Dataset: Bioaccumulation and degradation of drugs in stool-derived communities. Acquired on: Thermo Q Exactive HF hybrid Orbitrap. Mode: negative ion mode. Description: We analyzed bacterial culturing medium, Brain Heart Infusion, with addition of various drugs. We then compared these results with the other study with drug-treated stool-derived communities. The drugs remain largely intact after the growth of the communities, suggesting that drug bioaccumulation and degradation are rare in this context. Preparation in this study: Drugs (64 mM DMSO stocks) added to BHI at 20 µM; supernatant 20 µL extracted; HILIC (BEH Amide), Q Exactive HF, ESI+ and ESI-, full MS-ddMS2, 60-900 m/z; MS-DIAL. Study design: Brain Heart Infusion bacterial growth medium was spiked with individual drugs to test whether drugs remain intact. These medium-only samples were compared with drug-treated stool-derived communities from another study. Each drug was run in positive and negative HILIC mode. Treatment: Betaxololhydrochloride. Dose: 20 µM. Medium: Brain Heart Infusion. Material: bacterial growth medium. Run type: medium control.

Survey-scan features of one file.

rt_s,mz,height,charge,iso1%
32,250.120,1.7e5,-,-
32,201.113,1.7e5,-,-
32,232.065,1.6e5,-,-
32,179.071,1.5e5,-,-
32,162.982,1.5e5,-,-
32,246.117,1.4e5,-,-
32,113.060,1.4e5,-,-
32,272.114,1.3e5,-,-
32,354.240,7.9e5,1,23
32,152.043,5.4e5,-,-
32,152.035,5.2e5,-,-
32,93.034,4.5e5,-,-
32,177.040,4.0e5,-,-
32,214.072,3.5e5,-,-
32,178.051,3.3e5,-,-
32,143.034,2.9e5,-,-
32,119.975,2.5e5,-,-
32,232.101,2.5e5,-,-
32,297.145,2.5e5,-,-
32,396.214,2.5e5,-,-
32,388.224,2.4e5,-,-
32,253.002,2.4e5,-,-
32,157.067,2.3e5,-,-
32,254.103,2.3e5,-,-
32,199.097,1.7e5,-,-
32,80.964,1.4e5,-,-
32,464.163,1.4e5,-,-
32,79.956,1.4e5,-,-
32,230.140,1.4e5,-,-
32,363.028,1.3e5,-,-
33,225.124,8.4e5,-,-
33,283.130,4.7e5,-,-
33,110.024,4.3e5,-,-
33,512.148,3.7e5,-,-
33,253.119,3.4e5,-,-
33,340.224,3.0e5,-,-
33,112.982,2.9e5,-,-
33,272.000,2.0e5,-,-
33,466.160,1.9e5,-,-
33,97.065,1.9e5,-,-
33,242.103,1.9e5,-,-
33,302.140,1.8e5,-,-
33,114.092,1.6e5,-,-
33,341.208,1.6e5,-,-
33,238.108,1.2e6,1,14
33,271.130,9.2e5,1,14
33,230.996,3.2e5,-,-
33,273.088,3.1e5,-,-
33,329.233,3.0e5,-,-
33,358.166,2.8e5,-,-
33,299.198,2.6e5,-,-
33,182.045,1.8e5,-,-
33,190.894,1.8e5,-,-
33,319.166,1.6e5,-,-
33,123.056,1.5e5,-,-
33,239.104,1.4e5,-,-
33,126.019,1.0e6,-,-
33,224.093,4.8e5,-,-
33,235.117,4.6e5,-,-
33,124.040,4.4e5,-,-
33,309.146,3.4e5,-,-
33,188.897,3.1e5,-,-
33,71.013,2.9e5,-,-
33,164.986,2.6e5,-,-
33,339.156,2.6e5,-,-
33,322.177,2.3e5,-,-
33,292.119,2.2e5,-,-
33,139.006,1.9e5,-,-
33,274.109,1.9e5,-,-
33,289.156,1.8e5,-,-
33,369.144,1.7e5,-,-
33,223.109,1.7e5,-,-
33,396.251,1.7e5,-,-
33,266.016,1.7e5,-,-
33,355.092,1.6e5,-,-
33,245.094,1.6e5,-,-
33,352.188,1.4e5,-,-
33,202.929,1.4e5,-,-
33,357.125,1.3e5,-,-
33,94.029,1.3e5,-,-
33,196.098,1.3e5,-,-
34,242.013,6.9e5,-,-
34,173.081,6.6e5,-,-
34,330.135,6.4e5,-,-
34,355.128,3.6e5,-,-
34,451.293,3.2e5,-,-
34,131.042,3.0e5,-,-
34,143.071,2.0e5,-,-
34,131.046,1.8e5,-,-
34,385.160,1.6e5,-,-
34,252.948,1.6e5,-,-
34,271.109,1.6e5,-,-
34,407.072,1.3e5,-,-
34,172.991,1.3e5,-,-
34,271.167,9.2e5,1,18
34,285.182,8.6e5,1,20
34,167.034,8.6e5,-,-
34,95.024,8.5e5,-,-
34,228.124,8.2e5,1,11
34,61.987,7.5e5,-,-
34,182.009,6.1e5,-,-
34,250.109,4.6e5,-,-
34,241.156,2.3e5,-,-
34,309.125,2.1e5,-,-
34,321.147,2.0e5,-,-
34,315.099,1.9e5,-,-
34,109.040,1.5e5,-,-
34,341.111,1.4e5,-,-
35,153.030,7.6e5,-,-
35,216.980,5.6e5,-,-
35,275.140,4.9e5,-,-
35,138.019,3.4e5,-,-
35,249.008,1.9e5,-,-
35,437.291,1.9e5,-,-
35,278.103,1.7e5,-,-
35,535.257,1.5e5,-,-
35,205.073,4.4e5,-,-
35,174.059,3.8e5,-,-
35,185.043,3.8e5,-,-
35,274.093,2.4e5,-,-
35,257.984,2.0e5,-,-
35,224.056,1.6e5,-,-
35,305.151,1.4e5,-,-
35,317.172,2.8e5,-,-
35,147.044,2.8e5,-,-
35,143.051,2.3e5,-,-
35,184.043,2.2e5,-,-
35,199.978,1.8e5,-,-
35,71.049,1.7e5,-,-
35,133.050,1.7e5,-,-
35,179.046,1.7e5,-,-
35,329.172,1.6e5,-,-
35,197.056,1.3e5,-,-
36,229.033,9.6e5,-,-
36,159.066,5.3e5,-,-
36,279.108,3.9e5,-,-
36,244.029,3.0e5,-,-
36,377.018,2.9e5,-,-
36,207.051,2.7e5,-,-
36,199.072,2.5e5,-,-
36,333.028,2.4e5,-,-
36,108.045,2.3e5,-,-
36,250.942,2.1e5,-,-
36,217.072,1.8e5,-,-
36,208.061,1.5e5,-,-
36,301.091,1.5e5,-,-
36,295.130,1.4e5,-,-
36,227.092,1.4e5,-,-
36,197.022,1.4e5,-,-
36,245.007,1.3e5,-,-
36,260.970,1.0e6,-,-
36,257.114,7.7e5,1,13
36,323.098,6.7e5,-,-
36,230.082,4.6e5,-,-
36,202.072,3.0e5,-,-
36,128.071,3.0e5,-,-
36,421.162,2.3e5,-,-
36,123.019,2.3e5,-,-
36,180.030,2.2e5,-,-
36,301.974,2.1e5,-,-
36,212.038,2.1e5,-,-
36,334.151,2.0e5,-,-
36,168.066,1.7e5,-,-
36,175.097,1.6e5,-,-
36,297.083,1.4e5,-,-
36,278.140,1.4e5,-,-
36,209.082,1.4e5,-,-
37,305.114,1.5e6,1,20
37,257.151,1.3e6,1,14
37,186.023,1.3e6,-,-
37,142.032,1.3e6,-,-
37,220.098,7.3e5,1,19
37,228.034,5.6e5,-,-
37,295.086,4.5e5,-,-
37,180.981,4.3e5,-,-
37,198.077,3.8e5,-,-
37,204.070,2.5e5,-,-
37,283.166,2.2e5,-,-
37,216.124,2.2e5,-,-
37,241.029,2.1e5,-,-
37,264.019,1.8e5,-,-
37,326.209,1.7e5,-,-
37,157.011,1.6e5,-,-
37,192.022,1.3e5,-,-
37,202.965,5.2e5,-,-
37,303.156,4.3e5,-,-
37,78.985,3.9e5,-,-
37,171.027,3.6e5,-,-
37,206.997,3.0e5,-,-
37,245.096,2.3e5,-,-
37,185.962,1.8e5,-,-
37,139.039,1.8e5,-,-
37,227.104,1.5e5,-,-
37,345.203,1.5e5,-,-
37,303.138,1.4e5,-,-
37,95.934,1.4e5,-,-
38,125.024,4.0e5,-,-
38,240.086,2.1e5,-,-
38,371.144,1.6e5,-,-
38,286.141,1.4e5,-,-
38,236.830,1.3e5,-,-
38,139.051,8.5e5,-,-
38,288.109,2.6e5,-,-
38,286.091,2.1e5,-,-
38,293.097,1.9e5,-,-
38,204.066,1.4e5,-,-
38,111.957,1.3e5,-,-
39,144.045,7.5e5,-,-
39,257.076,1.9e5,-,-
39,318.028,1.9e5,-,-
39,445.194,1.4e5,-,-
39,334.162,5.0e5,1,16
39,235.093,3.2e5,-,-
39,349.137,2.3e5,-,-
39,143.864,1.6e5,-,-
39,320.146,1.1e6,-,-
39,411.131,3.5e5,-,-
39,178.965,3.0e5,-,-
39,352.009,2.8e5,-,-
40,290.869,6.6e5,-,-
40,195.935,5.3e5,-,-
40,366.152,4.2e5,-,-
40,263.850,3.7e5,-,-
40,334.126,1.8e5,-,-
40,112.971,1.6e5,-,-
40,265.847,1.5e5,-,-
40,185.865,1.5e5,-,-
40,129.975,1.4e5,-,-
40,131.034,1.0e6,-,-
40,224.909,6.1e5,-,-
40,186.897,3.3e5,-,-
40,195.953,3.1e5,-,-
40,141.867,2.4e5,-,-
40,110.936,1.7e5,-,-
40,322.105,1.3e5,-,-
41,145.050,8.1e5,1,9
41,141.055,1.9e5,-,-
41,431.215,1.3e5,-,-
41,292.896,2.3e5,-,-
41,184.007,1.8e5,-,-
41,140.071,1.5e5,-,-
41,364.173,1.5e5,-,-
41,168.886,1.0e6,-,-
41,248.922,8.8e5,-,-
41,212.884,6.3e5,-,-
41,207.918,6.1e5,-,-
41,102.985,5.4e5,-,-
41,306.131,4.2e5,-,-
41,320.110,4.0e5,-,-
41,103.919,3.4e5,-,-
41,170.884,3.2e5,-,-
41,121.076,3.1e5,-,-
41,213.916,2.8e5,-,-
41,255.822,2.4e5,-,-
41,240.902,2.2e5,-,-
41,163.928,1.9e5,-,-
41,60.474,1.7e5,-,-
41,308.966,1.6e5,-,-
41,140.017,1.3e5,-,-
41,231.943,1.3e5,-,-
42,124.040,1.4e6,1,7
42,239.904,1.1e6,-,-
42,149.027,1.1e6,-,-
42,114.055,1.1e6,-,-
42,264.088,6.6e5,1,14
42,337.993,4.6e5,-,-
42,232.028,3.7e5,-,-
42,272.093,2.9e5,-,-
42,388.136,2.7e5,-,-
42,349.116,2.7e5,-,-
42,191.855,2.4e5,-,-
42,351.918,2.3e5,-,-
42,257.819,2.0e5,-,-
42,167.931,1.8e5,-,-
42,364.137,1.7e5,-,-
42,60.475,1.6e5,-,-
42,368.146,1.6e5,-,-
42,208.856,1.4e5,-,-
42,193.910,1.3e5,-,-
42,239.067,1.2e6,-,-
42,153.019,3.4e5,-,-
42,269.078,3.2e5,-,-
42,245.895,2.5e5,-,-
42,162.939,2.3e5,-,-
42,272.076,1.7e5,-,-
42,149.912,1.6e5,-,-
42,222.830,1.4e5,-,-
42,224.827,1.3e5,-,-
43,265.104,9.4e5,1,11
43,122.893,3.2e5,-,-
43,256.065,2.0e5,-,-
43,404.105,1.9e5,-,-
43,352.118,1.8e5,-,-
43,253.047,1.4e5,-,-
43,168.041,5.1e5,-,-
43,221.078,4.2e5,-,-
43,126.055,2.1e5,-,-
43,394.141,1.7e5,-,-
43,63.992,1.6e5,-,-
43,385.993,1.5e5,-,-
43,590.247,1.4e5,-,-
43,448.184,1.3e5,-,-
44,375.189,6.9e5,1,19
44,405.199,2.7e5,-,-
44,255.062,2.5e5,-,-
44,102.055,2.2e5,-,-
44,243.060,2.0e5,-,-
44,172.007,2.0e5,-,-
44,290.009,1.8e5,-,-
44,299.088,1.4e5,-,-
44,174.001,1.3e5,-,-
44,188.949,1.3e6,-,-
44,128.017,9.8e5,-,-
44,175.061,8.2e5,-,-
44,190.050,6.9e5,-,-
44,144.991,5.9e5,-,-
44,157.011,5.8e5,-,-
44,176.997,4.7e5,-,-
44,186.045,4.5e5,-,-
44,320.074,3.5e5,-,-
44,144.959,3.2e5,-,-
44,193.090,2.9e5,-,-
44,223.020,2.6e5,-,-
44,227.140,2.4e5,-,-
44,242.093,2.0e5,-,-
44,280.130,1.9e5,-,-
44,232.975,1.8e5,-,-
44,343.126,1.6e5,-,-
44,362.157,1.6e5,-,-
44,100.076,1.5e5,-,-
44,236.999,1.5e5,-,-
44,99.008,1.4e5,-,-
44,226.070,1.3e5,-,-
44,213.088,1.3e5,-,-
44,295.130,1.3e5,-,-
44,119.034,1.5e6,-,-
44,68.995,1.5e6,-,-
44,218.013,9.5e5,-,-
44,216.056,6.0e5,-,-
44,209.066,5.0e5,-,-
44,527.252,4.9e5,1,38
44,292.115,4.2e5,-,-
44,184.097,3.8e5,-,-
44,286.120,2.9e5,-,-
44,112.040,2.4e5,-,-
44,277.184,2.3e5,-,-
44,170.045,2.2e5,-,-
44,179.001,2.2e5,-,-
44,197.093,2.0e5,-,-
44,254.013,1.8e5,-,-
44,91.054,1.6e5,-,-
44,385.188,1.5e5,-,-
44,417.199,1.4e5,-,-
44,368.219,1.3e5,-,-
45,268.060,2.6e5,-,-
45,233.028,1.8e5,-,-
45,155.011,4.8e5,-,-
45,175.097,4.2e5,-,-
45,160.841,3.1e5,-,-
45,152.035,3.0e5,-,-
45,332.125,2.8e5,-,-
45,157.008,1.4e5,-,-
45,305.216,1.3e5,-,-
45,249.019,1.3e5,-,-
46,163.039,1.5e6,1,13
46,94.994,1.2e6,-,-
46,250.072,7.5e5,1,13
46,125.035,5.0e5,-,-
46,71.013,4.2e5,-,-
46,147.026,3.5e5,-,-
46,208.061,3.4e5,-,-
46,342.172,2.6e5,-,-
46,190.017,2.4e5,-,-
46,162.839,2.3e5,-,-
46,249.098,2.3e5,-,-
46,297.146,1.9e5,-,-
46,291.200,1.9e5,-,-
46,231.068,1.4e5,-,-
46,267.070,1.3e5,-,-
46,250.108,8.8e5,-,-
46,246.067,6.9e5,-,-
46,245.093,5.7e5,-,-
46,243.099,4.6e5,-,-
46,303.125,3.9e5,-,-
46,290.034,3.9e5,-,-
46,289.141,2.3e5,-,-
46,386.198,2.3e5,-,-
47,303.084,2.6e5,-,-
47,145.031,1.6e5,-,-
47,345.135,1.4e5,-,-
47,87.044,7.7e5,-,-
47,411.103,3.8e5,-,-
47,216.930,3.6e5,-,-
47,127.000,2.9e5,-,-
47,317.078,1.4e5,-,-
47,253.002,1.4e6,-,-
47,358.167,2.5e5,-,-
47,237.041,2.4e5,-,-
47,173.056,1.9e5,-,-
47,213.124,1.5e5,-,-
